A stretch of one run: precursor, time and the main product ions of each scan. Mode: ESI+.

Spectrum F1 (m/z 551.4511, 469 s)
m/z: 551.459 177.113 327.200 195.120 269.283 309.185 232.132 205.080 305.204 133.092
Intensity: 100 39 35 25 25 23 23 20 20 18

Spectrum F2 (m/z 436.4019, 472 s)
m/z: 419.371 420.376 133.086 195.120 114.064 127.152 177.109 189.166 180.070 421.367
Intensity: 100 22 12 9 4 4 4 4 4 4

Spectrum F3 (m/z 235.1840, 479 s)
m/z: 235.182 86.095 208.030 111.113
Intensity: 100 18 4 4

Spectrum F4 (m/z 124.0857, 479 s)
m/z: 124.088 124.037 123.087 124.388
Intensity: 100 9 8 2

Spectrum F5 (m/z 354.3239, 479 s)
m/z: 331.302 313.294 332.309 117.070 129.069 333.299 99.067 93.037 147.084 291.299
Intensity: 100 31 15 15 10 9 8 7 7 7

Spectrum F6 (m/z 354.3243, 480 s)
m/z: 354.322 331.304 332.304 131.089 313.290 333.303 313.315 99.065 111.065 350.315
Intensity: 100 64 22 17 12 10 7 7 7 7

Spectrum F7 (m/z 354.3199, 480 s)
m/z: 331.304 354.319 313.294 349.311 332.308 145.103 99.063 111.120 111.061 336.337
Intensity: 100 63 41 19 12 10 10 9 8 8

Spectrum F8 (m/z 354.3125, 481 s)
m/z: 331.302 332.297 313.286 333.295 150.107 350.315 341.960 283.259 190.105 314.317
Intensity: 100 20 16 14 8 7 7 7 6 6

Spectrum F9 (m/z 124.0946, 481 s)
m/z: 84.044
Intensity: 100

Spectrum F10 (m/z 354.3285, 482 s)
m/z: 331.304 313.290 332.303 89.042 314.187 315.287 201.171 315.192 159.125 118.077
Intensity: 100 40 24 11 10 10 9 9 8 8

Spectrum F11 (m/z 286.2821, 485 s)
m/z: 286.282 97.066 109.101 229.224 167.136 187.173 103.076 186.103 219.205 90.061
Intensity: 100 30 29 25 24 22 21 21 20 19

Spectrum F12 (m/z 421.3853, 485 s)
m/z: 419.311 421.381 203.177 177.168 123.121 215.177 187.147 245.228 351.305 191.178
Intensity: 100 19 17 13 9 8 8 7 6 5

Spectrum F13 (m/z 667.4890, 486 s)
m/z: 667.495 415.232 653.461 397.227 227.130 483.371 211.092 665.478 664.441 175.133
Intensity: 100 40 39 38 38 35 24 19 12 11

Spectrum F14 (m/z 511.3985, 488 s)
m/z: 511.399 509.367 89.057 229.149 448.391 163.082 97.100 239.236 267.277 209.134
Intensity: 100 22 16 13 13 12 11 11 11 10

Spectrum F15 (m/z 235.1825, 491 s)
m/z: 235.180 86.096 217.156 189.090
Intensity: 100 21 4 4

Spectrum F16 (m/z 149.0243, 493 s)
m/z: 149.024 121.032
Intensity: 100 24

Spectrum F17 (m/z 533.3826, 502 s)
m/z: 533.384 283.182 210.119 374.239 85.098 192.138 104.047 131.065 284.174 353.212
Intensity: 100 15 11 9 9 8 8 8 8 8

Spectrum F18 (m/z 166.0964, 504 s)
m/z: 166.098 124.088
Intensity: 100 55

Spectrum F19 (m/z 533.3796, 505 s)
m/z: 533.381 207.117 221.147 448.308 107.089 109.097 111.121 252.238 531.861 314.272
Intensity: 100 4 4 4 4 3 3 3 3 3

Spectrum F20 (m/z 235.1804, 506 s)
m/z: 235.183 86.095 174.096 209.099
Intensity: 100 23 5 3

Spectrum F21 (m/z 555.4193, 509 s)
m/z: 555.424 237.143 552.496 553.392 522.426 223.074 97.096 225.255 227.130 299.305
Intensity: 100 6 5 5 5 4 4 4 4 4

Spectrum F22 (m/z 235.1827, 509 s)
m/z: 235.180 86.095 164.078 87.097
Intensity: 100 30 5 3

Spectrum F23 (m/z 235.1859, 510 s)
m/z: 86.095
Intensity: 100

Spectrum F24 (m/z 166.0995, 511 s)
m/z: 166.097 124.085 85.043 150.081 83.064 148.080 149.054
Intensity: 100 29 7 6 4 2 1

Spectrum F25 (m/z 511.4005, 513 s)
m/z: 511.394 211.135 509.370 269.247 300.248 157.084 143.073 186.148 495.387 97.028
Intensity: 100 6 4 3 3 3 2 2 2 2

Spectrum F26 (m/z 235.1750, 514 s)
m/z: 86.096 87.099 194.136 208.157
Intensity: 100 21 15 15

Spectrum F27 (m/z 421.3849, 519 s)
m/z: 421.387 149.023 214.210 203.179 217.193 162.139 85.102 123.115 198.131 150.134
Intensity: 100 27 21 20 19 19 15 14 14 13

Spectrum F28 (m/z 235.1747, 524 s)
m/z: 86.096 176.084 141.083
Intensity: 100 24 23

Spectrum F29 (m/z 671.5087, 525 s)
m/z: 671.506 417.230 225.254 453.338 133.086 117.092 339.146 236.182 171.104 411.384
Intensity: 100 6 4 3 3 3 3 3 3 3

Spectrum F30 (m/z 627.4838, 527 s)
m/z: 627.479 411.368 171.145 420.385 437.381 133.049 625.365 87.047 175.109 350.211
Intensity: 100 12 5 5 5 4 4 4 4 4

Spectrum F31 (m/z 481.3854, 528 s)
m/z: 481.387 479.379 161.095 125.097 170.111 355.203 179.102 295.187 195.139 433.328
Intensity: 100 14 6 4 3 3 2 2 2 2

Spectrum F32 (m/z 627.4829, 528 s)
m/z: 627.483 89.059 341.347 411.371 200.177 239.088 331.213 283.293 404.309 624.058
Intensity: 100 4 3 3 2 2 2 2 2 2

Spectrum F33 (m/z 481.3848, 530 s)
m/z: 481.386 479.362 201.153 163.143 179.105 465.285 465.206 337.243 466.382 479.291
Intensity: 100 12 3 3 3 3 2 2 2 2

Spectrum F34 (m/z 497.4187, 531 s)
m/z: 497.415 123.075 185.122 163.078 390.127 381.019 333.159 268.268 495.324 251.087
Intensity: 100 7 7 6 5 5 5 5 5 5

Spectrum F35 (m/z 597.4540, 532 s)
m/z: 411.362 412.365 295.194 595.388 315.152 177.113 594.436 413.362 414.394 407.295
Intensity: 100 28 20 11 8 8 8 7 7 7

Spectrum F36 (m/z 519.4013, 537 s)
m/z: 263.161 519.400 264.162 294.316 132.100 265.174 172.145 217.120 517.360 165.098
Intensity: 100 80 15 7 5 5 5 5 4 4

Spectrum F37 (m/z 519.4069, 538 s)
m/z: 263.163 264.168 86.071 133.085 517.267 247.174 341.330 193.132 517.376 364.164
Intensity: 100 12 9 8 8 7 7 7 6 6

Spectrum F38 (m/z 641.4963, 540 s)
m/z: 641.495 97.068 317.275 166.099 293.179 229.105 385.233 639.439 184.133 225.249
Intensity: 100 5 5 5 5 5 4 4 4 4

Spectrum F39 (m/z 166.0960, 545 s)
m/z: 166.098 124.089 107.061 124.050 125.085
Intensity: 100 20 4 4 3

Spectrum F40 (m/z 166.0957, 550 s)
m/z: 166.098 124.087 125.074 137.096 126.091
Intensity: 100 28 6 5 4

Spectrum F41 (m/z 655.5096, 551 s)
m/z: 655.510 165.092 652.566 219.162 333.249 81.027 99.045 211.130 283.307 653.573
Intensity: 100 3 3 3 3 3 2 2 2 2

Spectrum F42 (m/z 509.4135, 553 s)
m/z: 509.420 507.404 507.333 395.348 113.061 385.175 461.365 85.097 239.097 127.144
Intensity: 100 16 13 4 4 4 4 4 4 3

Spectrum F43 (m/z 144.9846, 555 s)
m/z: 121.966 144.982 104.045 86.062 122.098
Intensity: 100 93 33 15 5

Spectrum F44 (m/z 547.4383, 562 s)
m/z: 547.433 263.163 355.284 545.406 327.264 121.064 384.314 154.060 195.130 264.152
Intensity: 100 53 18 10 7 6 6 5 5 5

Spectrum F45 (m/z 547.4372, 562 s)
m/z: 547.434 263.162 355.280 264.162 383.316 356.289 544.445 181.088 181.120 379.174
Intensity: 100 66 21 9 5 4 4 3 3 3

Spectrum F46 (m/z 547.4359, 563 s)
m/z: 547.437 263.162 264.166 545.296 101.077 405.298 222.124 125.096 529.386 545.399
Intensity: 100 83 12 5 4 3 2 2 2 2

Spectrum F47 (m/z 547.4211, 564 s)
m/z: 263.160 264.166 383.320 545.394 263.127 357.153 269.220 95.083 205.156 355.273
Intensity: 100 26 19 12 8 8 7 7 7 7

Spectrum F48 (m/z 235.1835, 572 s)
m/z: 235.180 86.096
Intensity: 100 23

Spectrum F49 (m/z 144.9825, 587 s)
m/z: 144.981 121.965 127.090 131.962 117.977
Intensity: 100 55 12 11 7

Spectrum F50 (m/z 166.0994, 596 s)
m/z: 166.097 124.086 151.009
Intensity: 100 42 4

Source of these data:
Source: Homo sapiens
Acquired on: maXis
Preparation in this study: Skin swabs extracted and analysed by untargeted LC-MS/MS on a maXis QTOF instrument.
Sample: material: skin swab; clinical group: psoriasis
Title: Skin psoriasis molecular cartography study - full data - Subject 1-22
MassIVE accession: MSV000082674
